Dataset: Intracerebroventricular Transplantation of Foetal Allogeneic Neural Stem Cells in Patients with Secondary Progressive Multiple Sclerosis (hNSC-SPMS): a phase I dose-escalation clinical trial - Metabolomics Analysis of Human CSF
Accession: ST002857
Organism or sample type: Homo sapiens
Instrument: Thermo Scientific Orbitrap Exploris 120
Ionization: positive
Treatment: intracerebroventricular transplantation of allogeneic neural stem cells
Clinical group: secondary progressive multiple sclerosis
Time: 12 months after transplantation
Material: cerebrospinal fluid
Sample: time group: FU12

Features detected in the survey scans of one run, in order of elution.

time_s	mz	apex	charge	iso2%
107	157.989	4.8e4	-	-
107	112.076	4.8e4	-	-
107	108.015	4.4e4	-	-
107	174.029	4.4e4	-	-
107	383.204	4.0e4	-	-
107	427.221	4.0e4	-	-
107	328.233	3.0e5	-	-
107	244.154	2.9e5	-	-
107	182.069	1.7e5	-	-
107	203.054	1.3e5	-	-
107	115.964	1.3e5	-	-
107	115.076	1.3e5	-	-
107	169.086	7.2e4	-	-
107	117.960	6.7e4	-	-
107	227.983	6.4e4	-	-
107	83.060	6.4e4	-	-
107	213.123	5.0e4	-	-
108	319.136	5.0e5	-	-
108	314.181	2.6e5	-	-
108	295.129	1.7e5	-	-
108	297.154	1.5e5	-	-
108	158.096	1.5e5	-	-
108	169.134	1.2e5	-	-
108	229.137	5.8e4	-	-
108	158.986	5.6e4	-	-
108	139.988	4.7e4	-	-
108	411.094	4.1e4	-	-
108	167.999	4.0e4	-	-
108	141.091	3.9e4	-	-
108	158.118	2.6e5	-	-
108	172.040	9.4e4	-	-
108	152.071	5.6e4	-	-
108	173.081	5.5e4	-	-
108	363.163	5.8e5	-	-
108	358.207	5.8e5	-	-
108	143.107	2.4e5	-	-
108	341.181	1.9e5	-	-
108	150.128	1.2e5	-	-
108	201.110	5.0e4	-	-
108	142.086	3.9e4	-	-
109	269.126	6.7e5	-	-
109	372.186	2.8e5	-	-
109	139.087	1.1e5	-	-
109	112.520	6.2e4	-	-
109	402.233	7.5e5	-	-
109	407.189	5.1e5	-	-
109	377.142	3.3e5	-	-
109	163.034	3.1e5	-	-
109	385.207	1.6e5	-	-
109	225.110	9.1e4	-	-
109	891.581	5.8e5	1	24
109	446.260	5.7e5	-	-
109	835.794	5.1e5	-	-
109	954.978	3.9e5	-	-
109	835.731	3.6e5	-	-
109	786.865	3.3e5	-	-
109	451.215	3.1e5	-	-
109	416.213	3.1e5	-	-
109	956.191	2.9e5	-	-
109	421.168	2.5e5	-	-
109	956.263	2.4e5	-	-
109	953.834	2.3e5	-	-
109	956.407	1.9e5	-	-
109	836.982	1.8e5	1	-
109	892.646	1.7e5	-	-
109	892.846	1.5e5	-	-
109	956.479	1.4e5	-	-
109	785.925	1.3e5	-	-
109	160.097	8.8e4	-	-
109	460.239	1.7e5	-	-
109	465.194	1.6e5	-	-
109	227.125	1.4e5	-	-
109	957.334	1.2e5	-	-
109	706.291	1.2e5	-	-
109	214.087	1.1e5	-	-
109	893.514	1.1e5	3	-
109	894.711	7.5e4	-	-
109	787.629	6.9e4	-	-
110	893.779	1.4e5	-	-
110	164.143	1.2e5	-	-
110	893.980	5.7e4	-	-
110	114.092	6.1e5	-	-
110	265.118	5.1e5	-	-
110	459.257	2.9e5	-	-
110	829.697	1.4e5	-	-
110	829.949	9.1e4	-	-
110	185.128	1.6e5	-	-
110	253.216	1.4e5	-	-
110	957.548	1.4e5	-	-
110	153.127	8.7e4	-	-
110	147.031	6.0e4	-	-
110	173.081	5.6e4	-	-
110	561.128	5.5e4	-	-
110	211.130	5.1e5	-	-
110	215.125	4.4e5	-	-
110	84.044	3.7e5	-	-
110	190.979	3.6e5	-	-
110	100.076	2.9e5	-	-
110	171.138	2.8e5	-	-
110	158.118	2.3e5	-	-
